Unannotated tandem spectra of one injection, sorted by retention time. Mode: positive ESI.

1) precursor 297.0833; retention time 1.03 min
Peak m/z, INTENSITY
51.9405, 10
59.9831, 7
61.0105, 6
63.0005, 6
73.0468, 45
80.9480, 10
82.9525, 7
90.9768, 21
91.0653, 23
107.0868, 8
113.0746, 7
142.0107, 7
208.8832, 9
225.0238, 9
225.0421, 37
226.8938, 15
227.0234, 10
266.9990, 100
275.0044, 9
281.0505, 10
283.0301, 86
285.0110, 8

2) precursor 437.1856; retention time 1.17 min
Peak m/z, INTENSITY
80.9479, 8
90.9765, 59
158.9644, 13
301.2108, 100
344.3130, 6
369.1977, 20

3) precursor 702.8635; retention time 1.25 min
Peak m/z, INTENSITY
90.9766, 100
158.9640, 52
226.9512, 74
294.9385, 5
362.9255, 24
430.9139, 8

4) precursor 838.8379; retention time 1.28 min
Peak m/z, INTENSITY
90.9765, 100
158.9638, 35
164.9672, 2
226.9511, 36
294.9393, 4
362.9258, 16
430.9118, 13
438.8830, 2
488.4600, 2

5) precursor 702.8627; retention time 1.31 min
Peak m/z, INTENSITY
90.9765, 100
158.9639, 42
226.9511, 56
294.9388, 5
362.9256, 21
430.9131, 6

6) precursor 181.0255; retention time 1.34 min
Peak m/z, INTENSITY
62.9291, 5
79.9555, 6
121.9771, 2
122.9613, 12
123.0805, 3
139.9878, 100
149.0231, 4
154.0033, 2
163.9989, 4
181.0256, 31

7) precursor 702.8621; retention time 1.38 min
Peak m/z, INTENSITY
90.9766, 100
158.9640, 37
226.9513, 49
294.9397, 3
362.9258, 18
430.9124, 7

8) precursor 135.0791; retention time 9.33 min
Peak m/z, INTENSITY
84.0318, 8
93.0447, 100
93.9233, 5
94.0525, 84
135.0791, 96

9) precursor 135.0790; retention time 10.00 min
Peak m/z, INTENSITY
62.9651, 2
68.0367, 5
84.0317, 9
93.0446, 100
94.0525, 96
95.0606, 3
135.0790, 89

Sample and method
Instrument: Q Exactive
Sample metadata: run type: blank
Data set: BAAT knockout mouse metabolome
MassIVE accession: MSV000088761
